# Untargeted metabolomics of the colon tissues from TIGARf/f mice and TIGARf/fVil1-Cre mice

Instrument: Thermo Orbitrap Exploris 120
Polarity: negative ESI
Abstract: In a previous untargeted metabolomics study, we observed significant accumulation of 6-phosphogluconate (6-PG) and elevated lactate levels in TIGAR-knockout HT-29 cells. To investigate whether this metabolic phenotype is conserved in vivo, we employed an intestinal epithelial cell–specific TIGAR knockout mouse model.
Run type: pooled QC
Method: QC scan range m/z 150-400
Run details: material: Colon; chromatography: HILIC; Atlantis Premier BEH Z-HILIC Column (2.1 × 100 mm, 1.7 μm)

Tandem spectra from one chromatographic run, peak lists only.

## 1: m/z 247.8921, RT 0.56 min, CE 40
m/z	intensity
61.9884	36.8
99.1137	3.3
201.0715	33.6
201.9010	4.8
202.0788	100.0
203.0872	96.2
232.9283	3.3
247.8937	6.4

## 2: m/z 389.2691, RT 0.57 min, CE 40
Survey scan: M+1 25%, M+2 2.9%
m/z	intensity
91.9852	3.6
201.0714	30.5
202.0788	100.0
203.0872	97.6
389.2703	43.6

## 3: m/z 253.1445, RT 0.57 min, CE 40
m/z	intensity
61.9695	3.3
201.0717	26.9
202.0788	87.7
203.0870	100.0
209.1553	7.5
241.8586	3.1

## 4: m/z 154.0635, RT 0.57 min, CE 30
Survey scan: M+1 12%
m/z	intensity
51.1122	53.0
59.1733	61.3
63.6072	53.3
65.7745	58.7
112.0521	100.0
121.2294	67.9

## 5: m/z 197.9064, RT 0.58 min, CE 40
m/z	intensity
57.4267	19.7
60.1275	16.8
61.9884	100.0
95.9534	19.1
104.5809	16.6
127.5599	17.5
139.1789	17.9

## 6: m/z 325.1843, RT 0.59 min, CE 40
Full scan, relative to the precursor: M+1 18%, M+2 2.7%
m/z	intensity
51.0136	2.3
183.0121	21.3
201.0715	36.1
202.0788	100.0
202.1028	5.6
203.0871	88.7
325.1849	46.8

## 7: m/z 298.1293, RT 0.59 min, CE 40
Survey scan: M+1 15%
m/z	intensity
181.9806	2.5
201.0715	30.9
202.0788	100.0
202.9769	4.9
203.0873	91.0
236.0314	2.7

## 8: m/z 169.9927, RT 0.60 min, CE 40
m/z	intensity
57.1647	57.6
108.2820	59.7
132.8676	80.8
134.8656	100.0

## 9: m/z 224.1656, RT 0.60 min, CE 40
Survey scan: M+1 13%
m/z	intensity
61.9887	2.8
169.7944	2.8
173.0873	2.6
201.0713	25.1
202.0788	100.0
202.9775	3.9
203.0871	90.0
224.1663	10.3

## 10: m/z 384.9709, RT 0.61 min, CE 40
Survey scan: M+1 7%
m/z	intensity
69.9789	2.5
201.0713	37.8
202.0788	100.0
203.0870	89.0

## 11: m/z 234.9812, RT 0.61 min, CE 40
m/z	intensity
59.0139	29.9
62.0449	2.8
130.8663	3.1
168.9893	9.3
201.0715	29.5
202.0788	100.0
202.7909	2.5
203.0872	92.0
234.9818	9.8

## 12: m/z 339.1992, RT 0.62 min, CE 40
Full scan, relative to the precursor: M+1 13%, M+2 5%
m/z	intensity
88.0520	3.2
96.8797	2.6
183.0120	32.2
201.0712	28.5
202.0788	99.2
202.1028	6.4
203.0870	100.0
302.8019	2.7
339.1994	69.4

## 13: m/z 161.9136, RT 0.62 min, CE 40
m/z	intensity
61.9884	8.6
96.9334	6.4
115.9207	100.0
117.9287	8.8
161.9138	19.2

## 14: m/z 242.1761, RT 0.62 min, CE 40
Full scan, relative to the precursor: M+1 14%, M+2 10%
m/z	intensity
61.9884	4.5
201.0715	36.3
202.0788	93.9
203.0870	100.0
225.1494	6.3
242.1776	10.4

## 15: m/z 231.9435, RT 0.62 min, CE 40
m/z	intensity
61.9884	57.3
146.9660	16.8
166.9359	2.7
201.0715	34.9
202.0788	96.1
203.0513	3.1
203.0871	100.0

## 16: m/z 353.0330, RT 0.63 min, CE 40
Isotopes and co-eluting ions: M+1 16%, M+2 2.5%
m/z	intensity
103.9317	2.4
125.0249	3.5
152.0126	7.1
201.0715	31.2
202.0788	95.5
203.0869	100.0
273.0772	24.7
285.1198	2.4
353.0346	6.0

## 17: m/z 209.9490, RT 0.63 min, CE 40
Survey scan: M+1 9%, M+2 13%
m/z	intensity
61.9884	37.3
84.9909	7.3
125.9140	3.5
201.0719	34.4
202.0788	98.4
202.9796	3.6
203.0868	100.0
209.9500	10.4

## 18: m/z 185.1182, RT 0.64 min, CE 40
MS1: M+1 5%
m/z	intensity
104.1378	71.1
118.9929	95.5
185.1186	100.0

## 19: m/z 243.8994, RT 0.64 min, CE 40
m/z	intensity
61.9884	100.0
151.9138	2.1
197.9067	18.9
201.0717	6.5
202.0788	20.8
203.0869	21.0
243.8992	14.3

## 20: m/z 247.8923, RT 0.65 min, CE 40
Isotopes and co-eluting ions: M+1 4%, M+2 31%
m/z	intensity
61.9884	26.6
201.0713	32.9
201.9002	4.5
202.0556	5.6
202.0788	100.0
203.0867	97.9
247.8943	4.1

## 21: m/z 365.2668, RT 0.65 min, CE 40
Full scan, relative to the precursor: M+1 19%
m/z	intensity
59.0139	7.0
66.9677	2.4
75.9182	2.7
81.9542	2.7
83.0184	2.8
201.0716	30.8
202.0788	97.0
203.0870	100.0
277.1035	2.7
283.2636	22.2

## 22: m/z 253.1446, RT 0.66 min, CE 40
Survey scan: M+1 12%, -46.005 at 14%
m/z	intensity
118.0339	3.1
201.0713	29.7
202.0557	6.4
202.0788	100.0
202.9760	2.9
203.0525	4.4
203.0873	92.3
209.1543	6.1

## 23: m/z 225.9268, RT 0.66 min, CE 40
m/z	intensity
61.9883	41.8
195.9291	3.8
201.0719	36.9
202.0788	90.6
203.0868	100.0
214.0901	2.7
225.9280	3.9

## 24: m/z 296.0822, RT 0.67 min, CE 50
m/z	intensity
87.9508	2.6
134.0484	2.7
149.0067	2.6
182.0102	2.7
201.0715	34.1
202.0575	2.7
202.0788	100.0
202.1026	3.8
203.0870	93.7

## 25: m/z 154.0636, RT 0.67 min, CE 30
m/z	intensity
94.0798	49.1
97.9658	55.9
124.6817	51.1
142.4525	52.1
154.0637	100.0

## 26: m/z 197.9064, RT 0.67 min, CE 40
m/z	intensity
51.8160	25.7
61.9851	18.5
61.9883	100.0
65.1438	20.5
97.6410	20.5
179.9843	21.2

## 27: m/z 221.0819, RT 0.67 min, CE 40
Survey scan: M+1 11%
m/z	intensity
61.9885	5.5
71.0502	3.1
134.0376	2.7
177.9468	2.3
178.9861	2.4
201.0713	33.9
202.0788	90.1
203.0871	100.0

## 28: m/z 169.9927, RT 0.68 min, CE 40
m/z	intensity
63.2787	43.3
113.0324	49.9
134.8658	100.0
165.2060	50.4

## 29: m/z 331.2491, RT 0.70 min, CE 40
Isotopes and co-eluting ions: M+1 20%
m/z	intensity
63.9860	3.0
147.9373	2.7
201.0717	33.4
202.0788	98.9
203.0519	3.8
203.0869	100.0
268.3176	2.7
331.2504	15.4

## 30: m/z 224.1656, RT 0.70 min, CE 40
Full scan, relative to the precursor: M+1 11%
m/z	intensity
61.9883	5.0
126.9053	4.0
161.8853	3.2
201.0723	27.8
202.0788	100.0
203.0510	3.1
203.0871	92.0
224.1661	12.8

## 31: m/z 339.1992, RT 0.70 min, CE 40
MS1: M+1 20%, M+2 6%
m/z	intensity
183.0123	27.5
201.0716	28.5
202.0788	87.6
203.0868	100.0
219.0798	2.7
339.1993	65.9

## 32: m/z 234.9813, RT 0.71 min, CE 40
m/z	intensity
55.9772	2.6
59.0139	23.9
63.8872	3.8
100.9961	2.7
131.9718	3.5
168.9893	9.7
194.0759	2.6
201.0721	31.6
202.0788	100.0
203.0872	92.2
234.9808	5.3

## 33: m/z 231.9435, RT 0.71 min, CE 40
m/z	intensity
61.9884	75.7
125.8991	2.6
146.9661	21.9
157.8544	2.6
201.0718	22.0
202.0788	100.0
202.9772	3.5
203.0871	96.8

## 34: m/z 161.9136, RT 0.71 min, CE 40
m/z	intensity
61.9887	18.3
66.0099	11.1
115.9208	100.0
117.9290	11.5
161.9141	25.5

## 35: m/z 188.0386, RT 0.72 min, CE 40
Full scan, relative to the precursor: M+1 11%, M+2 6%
m/z	intensity
62.9633	41.8
63.9577	44.2
102.7087	36.5
135.3027	41.3
188.0390	100.0

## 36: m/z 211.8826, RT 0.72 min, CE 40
m/z	intensity
61.9886	12.9
63.9626	9.5
64.9704	11.5
126.9052	22.8
141.0020	8.0
155.9881	3.3
201.0719	29.5
202.0788	95.9
203.0870	100.0

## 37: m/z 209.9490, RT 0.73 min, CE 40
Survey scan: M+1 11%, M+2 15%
m/z	intensity
58.9413	2.7
61.9884	45.3
84.9909	8.9
201.0722	26.7
202.0788	100.0
203.0871	99.8
209.9489	14.7

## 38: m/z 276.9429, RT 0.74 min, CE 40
m/z	intensity
176.9296	9.2
194.9401	3.2
201.0711	28.6
202.0788	98.1
203.0512	4.4
203.0870	100.0
225.1642	3.1

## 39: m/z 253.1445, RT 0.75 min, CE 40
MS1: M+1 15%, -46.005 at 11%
m/z	intensity
201.0723	28.5
202.0788	99.1
202.9779	3.8
203.0523	3.4
203.0871	100.0
209.1536	4.3

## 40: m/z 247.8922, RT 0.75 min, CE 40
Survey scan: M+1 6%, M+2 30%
m/z	intensity
61.9885	21.4
88.0165	2.9
93.9298	3.2
201.0721	28.0
202.0565	2.2
202.0788	92.2
203.0871	100.0

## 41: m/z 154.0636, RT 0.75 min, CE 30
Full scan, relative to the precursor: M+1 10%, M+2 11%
m/z	intensity
58.0791	64.3
112.0519	77.6
117.0344	67.9
154.0639	100.0

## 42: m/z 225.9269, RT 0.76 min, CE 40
m/z	intensity
61.9884	44.1
76.0880	2.7
143.9920	4.7
201.0715	30.3
202.0788	100.0
203.0513	3.0
203.0869	96.4
225.9273	5.5

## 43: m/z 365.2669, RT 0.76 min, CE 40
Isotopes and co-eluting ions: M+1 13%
m/z	intensity
57.9373	3.1
59.0142	3.8
61.9887	4.6
201.0716	30.8
202.0788	100.0
203.0873	89.9
246.8507	3.1
283.2653	16.7
362.2583	2.9

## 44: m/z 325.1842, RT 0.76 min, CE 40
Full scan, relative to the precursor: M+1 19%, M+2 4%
m/z	intensity
70.9131	2.6
152.1160	2.7
183.0124	22.4
201.0714	30.9
202.0788	100.0
203.0870	84.9
325.1843	52.1

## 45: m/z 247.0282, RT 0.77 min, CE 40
m/z	intensity
61.9886	9.0
138.1519	3.0
167.0713	10.3
201.0721	27.3
202.0561	2.8
202.0788	92.9
203.0527	3.5
203.0873	100.0
247.0275	3.8

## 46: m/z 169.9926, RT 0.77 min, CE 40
m/z	intensity
63.8385	42.2
68.2743	40.1
79.3444	37.3
85.0047	94.6
130.4230	37.1
134.8658	100.0

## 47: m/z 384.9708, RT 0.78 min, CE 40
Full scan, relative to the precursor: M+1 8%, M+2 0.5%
m/z	intensity
61.9889	3.0
94.8891	2.7
133.1553	2.8
201.0720	30.4
202.0788	100.0
203.0513	3.2
203.0871	96.8

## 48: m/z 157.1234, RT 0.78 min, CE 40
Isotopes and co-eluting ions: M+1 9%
m/z	intensity
59.0138	26.2
157.1234	100.0

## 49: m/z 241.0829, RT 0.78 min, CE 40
m/z	intensity
61.9885	6.1
201.0720	28.1
202.0788	100.0
202.9783	2.8
203.0869	94.5
216.8795	3.1

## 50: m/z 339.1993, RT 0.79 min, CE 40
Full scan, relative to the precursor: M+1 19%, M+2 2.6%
m/z	intensity
183.0123	28.1
199.1555	2.8
201.0711	31.5
202.0788	100.0
203.0868	92.7
224.0738	3.1
339.1994	66.3

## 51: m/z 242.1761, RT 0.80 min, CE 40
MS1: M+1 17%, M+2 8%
m/z	intensity
61.9884	4.5
110.0078	3.3
201.0716	32.0
202.0788	100.0
203.0867	100.0
225.1487	5.8
242.1760	14.2

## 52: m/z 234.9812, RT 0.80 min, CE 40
m/z	intensity
59.0139	37.0
168.9904	8.1
177.0919	4.7
201.0723	28.1
202.0788	100.0
202.9771	3.9
203.0874	84.7
234.9807	6.8

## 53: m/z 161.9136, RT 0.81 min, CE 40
m/z	intensity
61.9886	16.5
115.9205	100.0
117.9286	13.6
120.0322	12.5
161.9142	24.5

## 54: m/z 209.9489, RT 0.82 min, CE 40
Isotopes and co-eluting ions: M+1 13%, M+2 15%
m/z	intensity
61.9884	43.5
84.9908	9.4
114.8433	3.1
201.0714	32.2
202.0788	98.6
203.0868	100.0
209.9490	12.5

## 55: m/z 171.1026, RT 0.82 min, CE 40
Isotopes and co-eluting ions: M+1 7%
m/z	intensity
68.4098	38.2
171.1029	100.0

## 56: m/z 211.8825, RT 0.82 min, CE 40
m/z	intensity
61.9886	13.3
63.9627	10.3
64.9706	13.9
126.9053	31.7
141.0023	5.3
146.0978	4.5
201.0713	31.8
202.0788	98.6
203.0870	100.0
211.8832	3.7

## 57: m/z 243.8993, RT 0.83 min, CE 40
m/z	intensity
61.9884	100.0
197.9066	19.3
201.0724	8.2
202.0556	2.3
202.0788	31.2
203.0867	29.6
243.8992	15.5

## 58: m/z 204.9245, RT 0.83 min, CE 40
m/z	intensity
61.9882	22.1
201.0718	33.2
202.0788	99.9
203.0868	100.0

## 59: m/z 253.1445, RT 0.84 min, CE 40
m/z	intensity
201.0713	35.4
202.0788	100.0
203.0869	97.8
209.1548	5.5

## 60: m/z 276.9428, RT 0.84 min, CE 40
m/z	intensity
176.9294	7.8
201.0717	34.7
202.0582	2.1
202.0788	99.2
203.0869	100.0
